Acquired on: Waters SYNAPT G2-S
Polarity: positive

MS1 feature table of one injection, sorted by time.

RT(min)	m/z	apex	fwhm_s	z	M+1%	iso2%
13.10	260.889	2.6e3	3	-	-	-
13.10	274.947	2.2e3	3	-	-	-
13.10	110.009	1.8e3	3	-	-	-
13.10	202.873	1.8e3	3	-	-	-
13.10	298.877	1.6e3	3	-	-	-
13.10	144.982	1.6e3	6	-	-	-
13.10	252.858	1.4e3	3	-	-	-
13.10	228.939	1.1e3	3	-	-	-
13.10	139.964	1.0e3	3	-	-	-
13.10	306.894	9.9e2	4	-	-	-
13.10	182.962	9.7e2	4	-	-	-
13.10	213.889	8.7e2	4	-	-	-
13.10	140.961	6.5e2	5	-	-	-
13.10	100.932	6.0e2	4	-	-	-
13.10	138.960	5.6e2	5	-	-	-
13.12	125.986	3.4e3	8	-	-	-
13.12	234.885	2.2e3	4	-	-	-
13.12	141.984	2.2e3	5	-	-	-
13.12	103.956	1.8e3	8	-	-	-
13.12	160.965	1.8e3	8	-	-	-
13.12	115.980	1.4e3	5	-	-	-
13.12	105.954	1.2e3	6	-	-	-
13.12	218.910	1.1e3	5	-	-	-
13.12	220.935	7.7e2	4	-	-	-
13.12	146.981	6.3e2	6	-	-	-
13.12	111.969	6.1e2	5	-	-	-
13.12	290.073	3.9e2	6	-	-	-
13.14	318.864	2.1e3	6	-	-	-
13.14	208.914	1.6e3	6	-	-	-
13.14	192.940	1.4e3	8	-	-	-
13.14	249.940	9.1e2	4	-	-	-
13.14	188.905	7.7e2	4	-	-	-
13.14	247.942	7.3e2	4	-	-	-
13.14	347.817	6.6e2	4	-	-	-
13.14	131.930	4.0e2	5	-	-	-
13.15	206.917	2.2e3	9	-	-	-
13.15	234.912	1.1e3	4	-	-	-
13.15	248.914	8.1e2	5	-	-	-
13.15	132.003	7.3e2	6	-	-	-
13.17	190.945	1.8e3	31	-	-	-
13.22	1101.541	5.9e3	4	-	-	-
13.22	982.433	5.6e3	3	-	-	-
13.22	982.381	5.6e3	3	-	-	-
13.22	1097.720	5.1e3	4	-	-	-
13.22	1040.238	5.0e3	4	-	-	-
13.22	1040.457	4.5e3	4	-	-	-
13.22	1097.600	4.1e3	9	-	-	-
13.22	1037.012	3.8e3	4	-	-	-
13.22	1039.398	3.8e3	4	1	88	-
13.22	1166.139	3.6e3	7	-	-	-
13.22	1166.264	3.5e3	5	-	-	-
13.22	1166.391	2.9e3	5	-	-	-
13.22	1100.427	2.2e3	4	-	-	-
13.22	104.009	1.4e3	37	-	-	-
13.23	1036.790	6.1e3	4	-	-	-
13.23	1036.736	5.3e3	4	-	-	-
13.23	1097.778	5.2e3	5	-	-	-
13.23	1036.681	5.2e3	4	-	-	-
13.23	1036.847	4.7e3	5	-	-	-
13.23	1040.180	4.5e3	4	-	-	-
13.23	1170.262	4.4e3	4	-	-	-
13.23	1170.137	4.0e3	4	-	-	-
13.23	1101.661	3.9e3	5	-	-	-
13.23	1036.566	3.8e3	4	3	148	-
13.23	982.332	3.8e3	6	-	-	-
13.23	1040.290	3.8e3	4	-	-	-
13.23	1101.309	3.7e3	4	-	-	-
13.23	1037.067	3.7e3	4	-	-	-
13.23	1170.198	3.7e3	4	-	-	-
13.23	1169.388	3.6e3	4	1	107	-
13.23	1097.834	3.6e3	4	-	-	-
13.23	1036.625	3.6e3	4	3	153	-
13.23	1097.545	3.6e3	5	-	-	-
13.23	1166.328	3.6e3	4	-	-	-
13.23	1039.569	3.6e3	6	1	92	-
13.23	1100.662	3.3e3	9	-	-	-
13.23	1039.343	3.2e3	4	3	96	-
13.23	982.278	3.1e3	9	-	-	-
13.23	1101.602	3.0e3	7	-	-	-
13.23	1098.075	2.9e3	6	-	-	-
13.23	1039.454	2.9e3	4	-	-	-
13.23	985.696	2.8e3	5	-	-	-
13.23	1170.325	2.8e3	6	-	-	-
13.23	1166.451	2.7e3	5	-	-	-
13.23	985.749	2.6e3	4	-	-	-
13.23	1101.251	2.5e3	5	-	-	-
13.23	984.694	2.4e3	5	-	-	-
13.23	1170.517	2.4e3	4	-	-	-
13.23	1037.127	2.3e3	4	-	-	-
13.23	1039.623	2.3e3	9	-	-	-
13.23	1040.683	2.3e3	5	-	-	-
13.23	1166.022	2.1e3	4	2	108	-
13.23	1169.324	2.1e3	5	-	-	-
13.23	1098.130	2.1e3	4	-	-	-
13.23	1166.577	2.1e3	4	-	-	-
13.23	144.992	1.2e3	15	-	-	-
13.23	1165.948	9.7e2	7	-	-	-
13.25	1100.481	3.9e3	5	1	94	-
13.25	1039.516	3.8e3	4	-	-	-
13.25	1100.838	3.8e3	4	-	-	-
13.25	1040.355	3.1e3	6	-	-	-
13.25	985.800	2.7e3	4	-	-	-
13.25	1169.577	2.2e3	4	1	62	-
13.25	1170.644	1.7e3	4	-	-	-
13.25	1100.251	1.3e3	4	-	-	-
13.30	160.964	6.4e2	14	-	-	-
13.34	248.934	6.6e2	8	-	-	-
13.35	246.863	6.5e2	4	-	-	-
13.37	137.988	2.4e3	33	-	-	-
13.37	363.860	5.7e2	10	-	-	-
13.37	297.145	3.8e2	8	-	-	-
13.39	159.957	9.6e2	25	-	-	-
13.39	112.956	6.4e2	22	-	-	-
13.42	158.962	5.4e2	18	-	-	-
13.42	114.972	4.2e2	8	-	-	-
13.44	130.967	6.5e2	21	-	-	-
13.47	233.904	1.0e3	40	1	18	-
13.47	195.912	9.1e2	34	-	-	-
13.47	268.911	7.3e2	6	-	-	-
13.47	363.864	4.9e2	5	-	-	-
13.49	246.935	6.7e2	18	-	-	-
13.49	180.985	6.5e2	12	-	-	-
13.50	237.935	5.2e2	15	-	-	-
13.50	201.887	4.4e2	14	-	-	-
13.54	143.040	7.8e2	58	-	-	-
13.54	236.989	5.2e2	19	-	-	-
13.54	251.914	3.9e2	35	-	-	-
13.54	283.890	3.8e2	9	-	-	-
13.62	218.940	5.1e2	9	-	-	-
13.62	146.031	4.6e2	8	-	-	-
13.64	120.024	6.5e2	14	-	-	-
13.66	205.909	4.7e2	28	-	-	-
13.67	144.035	1.0e3	32	-	-	-
13.67	172.934	3.8e2	25	-	-	-
13.71	334.908	4.5e2	16	-	-	-
13.74	437.868	4.4e2	9	-	-	-
13.74	144.102	3.9e2	5	-	-	-
13.82	318.931	4.0e2	18	-	-	-
13.98	239.958	3.9e2	44	-	-	-
14.01	328.878	4.7e2	6	-	-	-
14.04	258.963	4.1e2	24	-	-	-
14.07	171.149	5.2e2	18	-	-	-
14.11	304.903	6.1e2	22	-	-	-
14.16	244.938	4.3e2	5	-	-	-
14.21	209.981	4.4e2	38	-	-	-
14.31	254.922	5.3e2	7	-	-	-
14.34	131.004	2.0e3	8	-	-	-
14.38	198.996	4.0e2	12	-	-	-
14.41	218.939	4.6e2	9	-	-	-
14.45	168.955	4.2e2	18	-	-	-
14.50	258.964	5.4e2	9	-	-	-
14.63	181.984	4.9e2	16	-	-	-
14.73	310.931	4.8e2	5	-	-	-
14.73	150.964	4.8e2	17	-	-	-
14.83	318.932	4.0e2	8	-	-	-
14.90	290.921	4.1e2	9	-	-	-
14.95	218.939	4.8e2	7	-	-	-
